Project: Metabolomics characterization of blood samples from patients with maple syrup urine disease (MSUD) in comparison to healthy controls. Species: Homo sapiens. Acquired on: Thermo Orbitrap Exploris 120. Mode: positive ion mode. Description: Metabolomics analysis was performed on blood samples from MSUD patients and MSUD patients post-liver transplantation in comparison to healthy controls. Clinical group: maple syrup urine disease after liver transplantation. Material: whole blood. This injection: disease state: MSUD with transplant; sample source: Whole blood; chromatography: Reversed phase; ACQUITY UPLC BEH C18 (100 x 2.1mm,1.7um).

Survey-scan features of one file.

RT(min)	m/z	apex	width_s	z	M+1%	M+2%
1.56	377.1001	3.0e5	1	-	-	-
1.56	154.0499	1.3e6	2	-	-	-
1.56	516.7276	1.3e6	1	2	45	-
1.56	216.6263	1.2e6	1	-	-	-
1.56	241.5887	1.2e6	1	-	-	-
1.56	371.6430	1.1e6	1	-	-	-
1.56	466.1126	1.1e6	1	-	-	-
1.56	203.1390	1.1e6	2	-	-	-
1.56	366.1328	9.8e5	1	-	-	-
1.56	392.1302	9.2e5	1	-	-	-
1.56	378.1145	8.9e5	1	-	-	-
1.56	334.0883	8.8e5	1	-	-	-
1.56	165.1128	7.3e5	1	-	-	-
1.56	364.8728	7.2e5	1	-	-	-
1.56	325.4226	6.2e5	1	-	-	-
1.56	249.0538	6.2e5	1	-	-	-
1.56	260.1492	6.1e5	1	-	-	-
1.56	416.1121	5.9e5	1	-	-	-
1.56	270.1448	4.7e5	1	-	-	-
1.56	425.1158	4.7e5	1	-	-	-
1.56	612.1277	4.4e5	1	-	-	-
1.56	179.1284	4.2e5	1	-	-	-
1.56	362.1015	4.1e5	1	-	-	-
1.56	252.1447	3.9e5	1	-	-	-
1.56	422.1229	3.7e5	1	-	-	-
1.56	244.6576	3.6e5	2	-	-	-
1.56	322.0768	3.4e5	1	-	-	-
1.56	472.7556	3.4e5	1	-	-	-
1.56	201.1233	3.4e5	1	-	-	-
1.56	350.1015	3.4e5	1	-	-	-
1.56	207.6391	3.4e5	1	-	-	-
1.56	406.1278	3.3e5	1	-	-	-
1.56	351.0409	3.0e5	1	-	-	-
1.56	236.6475	2.9e5	1	-	-	-
1.56	447.9712	2.9e5	1	-	-	-
1.56	490.2506	2.8e5	1	-	-	-
1.56	167.0563	2.7e5	1	-	-	-
1.56	244.6449	2.7e5	1	-	-	-
1.56	242.1509	2.6e5	2	-	-	-
1.56	377.6121	2.5e5	1	-	-	-
1.56	568.1380	2.5e5	1	-	-	-
1.56	432.2452	2.4e5	1	-	-	-
1.56	448.1383	2.3e5	1	-	-	-
1.57	191.0815	1.4e6	1	-	-	-
1.57	404.1486	1.4e6	1	-	-	-
1.57	203.0814	1.2e6	2	-	-	-
1.57	310.1760	1.1e6	2	1	19	-
1.57	472.2402	1.1e6	1	-	-	-
1.57	886.4314	9.6e5	1	-	-	-
1.57	367.1499	9.6e5	1	-	-	-
1.57	340.6841	8.6e5	1	-	-	-
1.57	151.0965	8.2e5	1	-	-	-
1.57	378.1328	8.1e5	1	-	-	-
1.57	281.1132	8.0e5	1	-	-	-
1.57	217.1547	7.7e5	1	-	-	-
1.57	215.1391	7.5e5	2	-	-	-
1.57	262.1649	7.4e5	2	-	-	-
1.57	100.5102	7.1e5	4	-	-	-
1.57	194.1175	6.8e5	2	-	-	-
1.57	493.1965	6.8e5	1	-	-	-
1.57	276.1441	6.4e5	1	-	-	-
1.57	138.0914	6.0e5	1	-	-	-
1.57	676.3351	5.9e5	1	-	-	-
1.57	676.5856	5.6e5	2	-	-	-
1.57	162.0584	5.1e5	1	-	-	-
1.57	102.1280	5.0e5	1	-	-	-
1.57	223.5228	5.0e5	1	-	-	-
1.57	210.1125	5.0e5	2	-	-	-
1.57	279.1338	5.0e5	2	-	-	-
1.57	350.0514	4.8e5	1	-	-	-
1.57	233.0670	4.7e5	1	-	-	-
1.57	475.1494	4.6e5	1	-	-	-
1.57	371.0363	4.3e5	1	-	-	-
1.57	301.6790	4.1e5	1	-	-	-
1.57	467.2615	3.8e5	1	-	-	-
1.57	182.0811	3.8e5	1	-	-	-
1.57	381.1227	3.8e5	1	-	-	-
1.57	180.1018	3.7e5	1	-	-	-
1.57	492.1647	3.6e5	2	-	-	-
1.57	272.1603	3.5e5	1	-	-	-
1.57	257.1449	3.4e5	1	-	-	-
1.57	175.0865	3.3e5	1	-	-	-
1.57	676.0845	3.3e5	2	-	-	-
1.57	168.0654	3.2e5	2	-	-	-
1.57	290.1345	2.6e5	1	-	-	-
1.57	378.0968	2.6e5	1	-	-	-
1.57	196.0967	2.5e5	2	-	-	-
1.57	436.1382	2.4e5	2	-	-	-
1.57	391.1223	2.2e5	1	-	-	-
1.57	212.0918	2.2e5	1	-	-	-
1.57	223.6340	2.1e5	1	-	-	-
1.57	204.1230	1.9e5	2	-	-	-
1.57	364.1170	1.8e5	1	-	-	-
1.57	235.6705	9.0e5	1	-	-	-
1.57	78.8821	8.6e5	1	-	-	-
1.57	78.8980	7.5e5	1	-	-	-
1.57	92.0105	6.8e5	1	-	-	-
1.57	461.2486	6.3e5	1	3	52	-
1.57	482.2723	5.7e5	1	-	-	-
1.57	78.8662	5.1e5	1	-	-	-
